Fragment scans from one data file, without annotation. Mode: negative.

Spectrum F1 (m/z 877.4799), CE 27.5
# peak_mz height
877.4797 100
255.2326 76
197.1174 43
71.0125 26
397.1354 19
89.0231 18
209.1175 14
101.0232 13
241.1082 10
223.0974 8
69.0332 8
85.0282 7
113.0233 7
179.1070 7
256.2356 7
269.2479 6
205.0858 5
859.4708 5
125.0231 5
87.0074 4
171.1014 4
161.0957 4

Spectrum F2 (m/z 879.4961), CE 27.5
# peak_mz height
71.0125 100
255.2327 65
879.4929 55
225.1128 32
207.1021 25
397.1358 24
171.1016 22
101.0232 14
89.0233 13
201.1124 12
861.4859 10
80.9638 10
277.2184 9
125.0235 8
73.0281 8
97.0284 7
113.0233 7
85.0284 7
163.1119 6
125.0962 5
179.0547 5
379.1250 5

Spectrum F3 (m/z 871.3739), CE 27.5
# peak_mz height
209.1176 100
397.1347 34
227.1283 32
871.3732 13
415.1462 8
89.0232 8
71.0125 7
101.0232 7
210.1211 6
607.2627 5
379.1237 4
179.0550 4
113.0232 4
83.0490 3
119.0337 3
589.2498 3
163.1120 3
398.1385 3
96.9588 3
125.0232 2
235.0822 2
191.0555 2

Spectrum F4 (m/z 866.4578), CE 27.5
# peak_mz height
79.9560 100
80.9639 57
225.0070 20
763.3939 16
765.4091 12
781.4044 12
94.9796 10
71.0125 8
425.1490 7
164.9853 7
537.2737 6
148.9904 6
341.0543 6
255.2333 5
134.9747 4
78.9847 4
152.9853 4
206.9967 4
122.9749 4
764.4001 4
101.0233 3
241.0016 3

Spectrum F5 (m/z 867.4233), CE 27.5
# peak_mz height
209.1177 100
397.1351 19
227.1285 16
71.0125 9
89.0232 7
210.1212 6
101.0232 5
415.1455 5
83.0490 5
113.0233 3
163.1122 3
379.1230 3
165.1273 2
235.0816 2
87.0076 2
125.0234 2
179.0558 2
607.2667 2

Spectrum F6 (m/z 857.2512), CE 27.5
# peak_mz height
137.0234 100
93.0333 48
813.2609 5
151.0390 3
136.0156 3
223.0607 3
138.0268 3

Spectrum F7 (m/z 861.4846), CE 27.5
# peak_mz height
225.1127 100
861.4847 92
255.2326 83
207.1019 80
243.1234 34
99.0076 27
181.1225 25
71.0125 23
605.2453 19
397.1351 17
163.1119 15
97.0283 15
101.0232 13
89.0232 12
623.2540 10
125.0962 9
87.0075 9
125.0234 9
113.0232 7
85.0281 6
256.2363 5
109.0649 5

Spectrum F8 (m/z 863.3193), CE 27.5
# peak_mz height
151.0391 100
137.0234 40
93.0334 23
209.1177 23
281.0664 17
121.0285 12
323.0771 10
91.0177 9
227.1286 4
119.0128 4
253.0927 4
152.0427 4

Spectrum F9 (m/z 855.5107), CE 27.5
# peak_mz height
309.2070 100
327.2174 96
253.0926 38
197.1176 36
291.1965 33
171.1018 32
96.9589 26
211.1334 22
235.0819 12
71.0125 10
85.0282 10
229.1439 10
101.0232 9
111.0804 9
328.2205 8
209.1178 7
310.2109 7
545.2952 6
89.0232 6
563.3087 6
97.0282 5
161.0446 4

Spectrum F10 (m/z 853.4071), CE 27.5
# peak_mz height
821.3810 100
169.1225 67
209.1176 56
71.0125 20
822.3842 17
89.0231 15
96.9589 14
853.4026 13
151.1120 13
101.0232 13
213.1126 11
85.0283 7
113.0232 6
83.0490 5
210.1208 5
87.0073 4
147.0653 4
163.1127 4
227.1283 4
97.0649 4
191.0559 4
221.0663 3

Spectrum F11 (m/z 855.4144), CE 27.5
# peak_mz height
209.1178 100
82.9529 50
71.0126 32
227.1283 31
96.9587 29
253.0929 20
171.1019 20
327.2178 18
199.0966 17
207.1018 15
713.3075 15
235.0815 11
671.3276 11
70.9055 11
309.2055 11
225.1121 10
307.1907 10
328.2215 9
101.0231 9
495.1051 8
210.1211 8
83.0236 7

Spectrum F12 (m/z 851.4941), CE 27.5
# peak_mz height
80.9639 100
851.4940 78
79.9561 30
225.0069 25
833.4826 20
94.9796 19
164.9853 14
71.0125 13
96.9589 9
152.9854 9
148.9905 8
78.9847 8
134.9749 7
834.4931 7
59.0125 7
122.9744 5
101.0229 4
206.9962 4
106.9793 4
125.0231 4
209.1178 4
61.9870 3

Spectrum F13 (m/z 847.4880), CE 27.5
# peak_mz height
847.4873 100
80.9639 86
225.0065 19
94.9795 18
79.9560 16
164.9857 11
71.0126 9
148.9906 8
152.9857 6
78.9845 5
134.9745 5
85.0281 4
87.0074 4
122.9749 4
106.9796 4
255.2323 3
73.0279 3
97.0285 3
101.0233 2
125.0233 2
63.9610 2
136.9905 2

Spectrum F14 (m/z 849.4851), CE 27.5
# peak_mz height
849.4850 100
255.2328 48
169.1225 43
71.0125 16
59.0125 15
89.0231 11
151.1119 11
101.0233 10
213.1133 6
113.0231 5
87.0074 4
97.0646 4
397.1355 4
125.0231 4
73.0280 3
256.2355 3
119.0335 3
97.0283 3
85.0279 2
69.0333 2
221.0654 2
235.0820 2

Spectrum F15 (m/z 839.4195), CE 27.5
# peak_mz height
209.1180 100
96.9589 68
59.0126 38
839.4102 38
307.1931 35
71.0125 28
61.9870 27
325.2019 22
85.0283 22
227.1286 21
101.0233 20
191.0553 20
113.0232 16
171.1018 16
797.4680 15
753.4091 15
253.0933 13
543.2825 13
735.3939 11
116.9271 11
89.0232 10
161.0448 8

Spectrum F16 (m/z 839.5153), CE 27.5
# peak_mz height
293.2122 100
327.2175 83
253.0926 34
211.1333 15
171.1019 13
229.1441 10
309.2069 9
71.0125 8
195.1382 8
59.0125 7
294.2156 7
101.0232 6
328.2202 6
235.0817 6
275.2018 6
563.3073 5
223.1334 5
603.4265 5
85.0282 5
291.1956 5
89.0230 5
183.1386 4

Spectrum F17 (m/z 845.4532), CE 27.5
# peak_mz height
293.2121 100
171.1018 78
397.1348 40
71.0125 16
59.0125 16
415.1453 14
89.0231 12
101.0233 12
294.2160 8
195.1383 7
113.0232 6
275.2007 6
61.9870 5
125.0234 5
87.0074 5
223.1329 4
119.0339 4
172.1049 4
85.0282 4
235.0820 4
379.1255 4
179.0552 3

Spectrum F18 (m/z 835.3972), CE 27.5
# peak_mz height
209.1177 100
397.1349 18
227.1284 17
59.0125 9
71.0125 9
89.0232 7
101.0232 7
83.0489 6
210.1211 5
415.1452 5
163.1120 4
113.0233 4
125.0233 3
235.0819 2
379.1248 2
87.0075 2
165.1277 2
85.0282 2
179.0552 2
119.0338 2

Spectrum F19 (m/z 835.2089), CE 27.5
# peak_mz height
387.1086 100
447.0935 21
134.0364 13
191.0554 13
284.0327 11
255.0296 10
159.0441 9
388.1121 8
310.0844 7
295.0604 6
227.0344 6
193.0498 6
281.0815 6
146.0360 5
59.0126 5
158.0360 5
325.1079 5
123.0439 4
135.0439 4
69.8782 4
282.0886 4
285.0392 4

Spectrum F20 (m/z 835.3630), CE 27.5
# peak_mz height
96.9589 100
209.1176 5
79.9560 3

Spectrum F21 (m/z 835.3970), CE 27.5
# peak_mz height
209.1177 100
397.1349 19
227.1284 16
59.0125 9
71.0125 7
89.0231 7
210.1210 6
415.1458 6
83.0490 6
101.0232 6
163.1120 4
113.0234 3
125.0235 3
379.1245 2
165.1277 2
179.0553 2
235.0819 2
119.0339 2

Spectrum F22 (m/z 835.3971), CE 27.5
# peak_mz height
209.1177 100
397.1349 19
227.1283 14
59.0125 9
71.0125 8
89.0231 7
101.0232 6
415.1456 6
210.1210 6
83.0489 5
163.1120 4
113.0232 3
379.1246 3
125.0234 2
235.0814 2
165.1276 2
179.0554 2
119.0338 2
85.0283 2

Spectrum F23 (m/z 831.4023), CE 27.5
# peak_mz height
209.1176 100
223.1334 62
397.1351 32
59.0125 20
71.0125 17
89.0232 15
227.1284 14
101.0232 11
415.1456 10
195.1382 8
83.0490 7
113.0231 7
96.9589 6
125.0232 6
205.1227 6
163.1119 5
379.1245 4
210.1208 4
85.0283 4
61.9870 4
179.0557 4
235.0819 4

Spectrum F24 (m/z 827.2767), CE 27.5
# peak_mz height
193.0498 100
134.0363 92
175.0392 12
149.0598 8
160.0156 8
151.0391 7
117.0334 7
136.0156 6
178.0263 6
194.0532 4
357.1341 4
135.0394 3
633.2183 3
96.9588 2
89.0384 2
827.2718 2
132.0208 2
137.0235 2

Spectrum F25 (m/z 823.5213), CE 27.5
# peak_mz height
277.2171 100
327.2174 68
253.0925 30
309.2071 19
171.1018 18
295.2279 15
235.0817 15
85.0283 11
71.0125 9
183.1384 9
59.0125 9
211.1334 8
101.0231 8
293.2119 8
278.2204 7
311.2220 6
89.0230 6
291.1963 4
113.0233 4
197.1179 4
328.2208 4
161.0446 4

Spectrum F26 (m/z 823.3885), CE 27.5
# peak_mz height
209.1176 100
71.0125 30
227.1284 26
207.1017 13
253.0929 12
171.1019 11
225.1134 11
59.0124 11
199.0971 10
82.9527 9
289.1810 8
823.3885 7
277.2176 7
61.9869 6
163.1118 5
210.1218 5
307.1916 5
109.0646 5
125.0959 5
201.1126 5
671.3288 5
653.2945 4

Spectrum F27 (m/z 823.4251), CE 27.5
# peak_mz height
209.1174 100
823.4153 61
309.2067 55
80.9641 23
59.0125 20
253.0926 19
71.0125 19
227.1283 18
171.1017 17
96.9587 14
197.1173 13
101.0230 11
199.0963 11
85.0283 10
291.1977 9
191.0561 9
225.1132 9
289.1800 8
201.1135 8
89.0231 8
225.0079 7
207.1022 7

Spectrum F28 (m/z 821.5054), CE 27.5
# peak_mz height
293.2120 100
309.2068 64
197.1176 40
253.0925 28
291.1964 22
195.1382 9
294.2149 8
211.1331 7
111.0804 7
275.2016 7
59.0125 6
71.0125 5
61.9870 5
101.0232 5
223.1332 5
310.2098 5
89.0231 4
169.1224 3
80.9638 3
113.0234 3
199.1330 3
292.2009 3

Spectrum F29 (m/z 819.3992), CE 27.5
# peak_mz height
59.0125 100
141.0159 54
397.1347 12
279.2335 7
61.9870 5
361.2363 5
437.1261 4
71.0125 3
415.1458 3
699.3605 2
419.1196 2

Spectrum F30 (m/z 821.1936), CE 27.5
# peak_mz height
463.0880 100
300.0273 64
357.0976 48
271.0246 36
301.0346 24
255.0295 17
464.0904 10
151.0027 7
243.0297 5
173.0450 5
251.0709 5
358.1005 4
280.0732 4
295.0970 4
119.0488 3
143.0493 3
272.0300 3
93.0331 3
134.0366 3
178.9974 3
96.9587 2
163.0388 2

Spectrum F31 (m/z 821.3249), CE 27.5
# peak_mz height
745.3088 100
96.9589 53
285.1244 41
295.1084 41
134.0601 32
335.1009 31
377.1112 31
777.3342 29
59.0125 27
289.1114 26
213.1025 18
122.0600 18
241.1343 16
746.3104 16
191.0554 12
654.2692 12
355.1290 12
251.1187 11
71.0126 11
267.1139 9
279.1137 9
148.0397 9

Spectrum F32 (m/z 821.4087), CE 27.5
# peak_mz height
61.9870 100
209.1177 63
821.3967 51
80.9639 42
96.9590 33
59.0125 30
71.0125 24
207.1020 23
171.1011 20
307.1901 19
79.9560 19
225.1128 17
253.0927 15
293.2135 14
85.0282 12
78.9579 12
83.0489 11
163.1119 11
227.1266 10
197.1176 9
101.0231 9
97.0651 9

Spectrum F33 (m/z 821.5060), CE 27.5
# peak_mz height
293.2122 100
309.2070 72
197.1176 50
253.0926 33
291.1967 17
111.0804 11
211.1332 9
195.1385 8
294.2155 7
101.0232 6
223.1332 6
59.0125 6
275.2014 6
310.2106 5
71.0125 5
89.0233 5
169.1227 5
199.1333 4
263.2012 4
161.0446 4
80.9638 3
585.4159 3

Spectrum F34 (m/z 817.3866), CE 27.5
# peak_mz height
209.1176 100
397.1350 22
59.0125 14
71.0125 10
101.0231 9
89.0231 8
227.1282 8
210.1208 6
415.1453 5
113.0233 5
125.0234 4
235.0814 4
83.0490 4
379.1234 4
96.9587 3
61.9870 3
87.0074 3
161.0445 3
85.0282 3
163.1118 2
179.0554 2
119.0338 2

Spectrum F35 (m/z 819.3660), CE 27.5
# peak_mz height
59.0125 100
629.3541 58
71.0125 42
96.9589 28
101.0232 25
611.3433 24
113.0232 22
689.3760 22
85.0282 20
647.3635 18
89.0231 15
671.3646 12
73.0282 12
630.3555 9
209.1179 9
87.0076 8
125.0234 7
83.0126 7
467.3024 6
143.0340 6
299.0205 6
161.0446 6

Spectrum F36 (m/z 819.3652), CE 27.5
# peak_mz height
59.0125 100
629.3541 65
71.0126 47
96.9589 43
113.0233 31
85.0283 27
101.0232 24
611.3429 23
209.1178 23
689.3759 22
647.3640 21
89.0232 15
80.9156 13
671.3669 11
73.0282 11
125.0233 10
211.1335 8
161.0446 8
630.3573 8
83.0127 8
467.3016 8
191.0558 7

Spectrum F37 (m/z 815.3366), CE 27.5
# peak_mz height
523.2911 100
59.0125 64
71.0125 28
96.9588 20
101.0233 15
524.2945 13
89.0232 11
73.0282 11
113.0232 8
85.0283 6
83.0126 5
178.9980 4
151.0026 4
119.0338 4
72.9918 3
481.2797 3
125.0235 3
87.0075 2
505.2804 2
155.1070 2
209.1174 2

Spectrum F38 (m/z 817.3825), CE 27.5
# peak_mz height
59.0125 100
141.0159 53
61.9870 51
397.1348 10
277.2169 5
359.2208 4
437.1281 4
71.0125 3
89.0231 3
415.1466 2
101.0230 2

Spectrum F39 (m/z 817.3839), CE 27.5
# peak_mz height
59.0125 100
141.0160 54
397.1348 12
61.9870 10
277.2171 7
359.2203 4
71.0125 4
437.1269 3
415.1459 3
101.0232 3
419.1162 2
209.1170 2

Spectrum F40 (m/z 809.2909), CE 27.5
# peak_mz height
96.9588 100
321.1012 77
241.1450 10
357.0981 5
191.0557 5
322.1035 5
59.0123 3
608.1232 2
93.0331 2

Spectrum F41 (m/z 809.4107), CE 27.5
# peak_mz height
209.1177 100
309.2088 39
809.4118 36
96.9590 35
327.2184 33
253.0928 29
227.1290 29
191.0556 28
59.0124 20
201.1130 19
61.9870 19
71.0126 17
171.1018 16
329.2324 15
291.1968 14
235.0818 13
225.1133 13
197.1178 12
93.0333 12
173.0449 11
116.9276 10
563.3063 10

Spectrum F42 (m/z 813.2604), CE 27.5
# peak_mz height
137.0234 100
93.0334 49
138.0267 3
151.0391 3
136.0156 3
813.2606 2

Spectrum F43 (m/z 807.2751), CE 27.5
# peak_mz height
96.9589 100
305.1062 59
306.1096 4

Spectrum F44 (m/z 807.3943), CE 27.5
# peak_mz height
209.1177 100
307.1916 39
807.3972 33
227.1279 23
325.2013 18
253.0923 15
116.9274 14
543.2801 14
96.9587 12
59.0126 12
171.1012 12
753.4040 11
71.0126 10
289.1805 10
735.3966 9
61.9871 8
210.1208 8
191.0557 7
235.0825 7
88.9868 6
197.1179 6
201.1126 6

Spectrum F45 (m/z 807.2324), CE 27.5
# peak_mz height
137.0234 100
300.0275 54
93.0334 51
96.9589 43
271.0247 36
807.2306 28
301.0344 20
255.0297 18
771.2500 13
59.0125 12
151.0027 10
243.0300 8
191.0549 7
178.9974 6
151.0386 4
109.0281 4
107.0125 4
138.0264 4
272.0281 4
299.0183 4
71.0123 3
136.0149 3

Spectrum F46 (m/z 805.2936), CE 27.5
# peak_mz height
301.1192 100
257.1293 84
503.1671 36
132.0445 22
96.9589 18
176.0344 17
242.1057 16
214.1232 12
136.0758 11
241.0978 9
302.1227 7
59.0125 7
191.0554 6
122.0601 6
229.0981 6
134.0601 6
459.1772 5
258.1325 5
761.3045 5
230.1184 4
504.1713 4
71.0125 3

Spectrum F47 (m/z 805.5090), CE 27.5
# peak_mz height
291.1965 100
80.9639 9
111.0804 9
292.2000 7
277.2170 7
195.1381 6
59.0125 4
71.0126 3
225.0065 3
247.2061 2
171.1015 2
167.1063 2

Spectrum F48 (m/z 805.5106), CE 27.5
# peak_mz height
293.2121 100
253.0926 16
294.2154 9
195.1383 8
223.1334 6
275.2015 6
71.0125 3
59.0125 3
101.0232 2
89.0231 2

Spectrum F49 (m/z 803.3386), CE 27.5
# peak_mz height
96.9589 100
79.9560 3

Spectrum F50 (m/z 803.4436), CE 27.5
# peak_mz height
209.1176 100
96.9588 75
171.1015 39
59.0125 35
211.1336 32
71.0126 27
307.1910 26
191.0554 21
341.2336 18
325.2021 18
803.4521 17
225.1130 16
253.0917 14
207.1017 12
227.1282 12
101.0234 10
61.9869 10
125.0960 9
83.0488 9
153.0907 9
87.0072 9
289.1800 9

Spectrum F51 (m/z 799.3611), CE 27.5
# peak_mz height
71.0125 100
207.1021 75
225.1127 57
623.2558 34
59.0125 33
397.1344 29
109.0647 26
101.0232 24
89.0231 21
96.9589 20
415.1455 19
163.1119 16
113.0234 13
171.1022 12
209.1168 12
201.1124 10
624.2620 9
87.0075 8
97.0283 7
179.0553 7
191.0547 7
235.0814 7

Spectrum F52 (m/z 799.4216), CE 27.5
# peak_mz height
799.4210 100
80.9639 54
78.9577 53
201.1125 38
209.1177 30
255.2325 27
241.0114 24
709.3819 16
781.4064 16
225.0070 15
96.9683 13
94.9796 12
152.9948 11
79.9560 11
164.9853 7
71.0124 6
78.9845 5
148.9904 5
134.9753 4
127.1115 4
223.0007 3
227.1285 3

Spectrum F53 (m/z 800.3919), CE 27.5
# peak_mz height
61.9870 100

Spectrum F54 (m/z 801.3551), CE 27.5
# peak_mz height
59.0125 100
96.9588 55
611.3430 50
71.0125 32
113.0232 22
85.0282 18
101.0232 17
629.3540 15
209.1177 14
671.3646 13
89.0231 12
593.3329 12
612.3471 9
191.0553 7
125.0235 7
61.9869 7
73.0282 6
171.1014 6
211.1331 6
653.3544 5
161.0448 5
119.0337 4

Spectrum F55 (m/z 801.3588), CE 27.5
# peak_mz height
801.3579 100
80.9639 93
225.0069 25
94.9796 20
79.9561 16
164.9854 15
71.0125 12
61.9870 9
148.9905 9
209.1177 8
78.9846 8
152.9854 8
134.9748 7
96.9591 5
101.0231 5
125.0235 4
85.0283 4
541.1945 4
87.0073 4
106.9797 4
122.9746 3
206.9958 3

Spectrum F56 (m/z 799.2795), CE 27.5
# peak_mz height
799.2870 100
133.0285 50
191.0554 41
93.0334 24
59.0125 23
173.0448 23
96.9590 21
177.0186 21
284.1054 21
134.0367 20
135.0443 17
178.0263 17
71.0125 17
625.2488 13
269.0816 12
137.0231 12
241.0491 11
147.0449 10
271.0968 10
85.0284 9
256.0739 9
283.0977 9

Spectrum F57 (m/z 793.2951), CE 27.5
# peak_mz height
116.9275 100
99.9246 10
116.9713 7
117.0182 5
117.9276 5
73.0282 3

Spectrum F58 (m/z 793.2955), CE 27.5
# peak_mz height
96.9589 100
305.1063 63
306.1096 4

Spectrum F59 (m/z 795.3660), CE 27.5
# peak_mz height
88.9868 100
60.9918 16
89.0232 8
209.1176 6
71.0126 5
87.0076 3
88.0027 3
171.1017 2
59.0125 2
96.9588 2

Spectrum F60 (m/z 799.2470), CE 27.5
# peak_mz height
355.1296 100
295.1086 97
134.0602 40
148.0395 28
267.1137 19
59.0125 19
160.0395 17
174.0552 14
356.1329 8
296.1120 7
106.0650 4
161.0473 2
313.1191 2
104.0494 2
237.0665 2
251.0823 2

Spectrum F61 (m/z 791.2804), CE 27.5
# peak_mz height
96.9589 100
305.1063 69
306.1096 5

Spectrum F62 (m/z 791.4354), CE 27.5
# peak_mz height
209.1179 100
277.2169 84
791.4336 34
227.1284 19
152.9950 16
253.0923 14
80.9639 14
78.9575 11
61.9870 10
59.0124 9
685.4787 9
431.5308 9
347.8916 9
96.9588 8
79.9560 8
200.8092 8
254.3195 8

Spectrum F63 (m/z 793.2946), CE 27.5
# peak_mz height
116.9274 100
99.9246 10
117.0181 8
117.9275 4
116.9711 4
73.0282 3
99.0074 2

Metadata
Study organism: Vachellia farnesiana
Mass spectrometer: Q Exactive
Title: Reference metabolome of Vachellia farnesiana, several tissues, redundant spectra removed
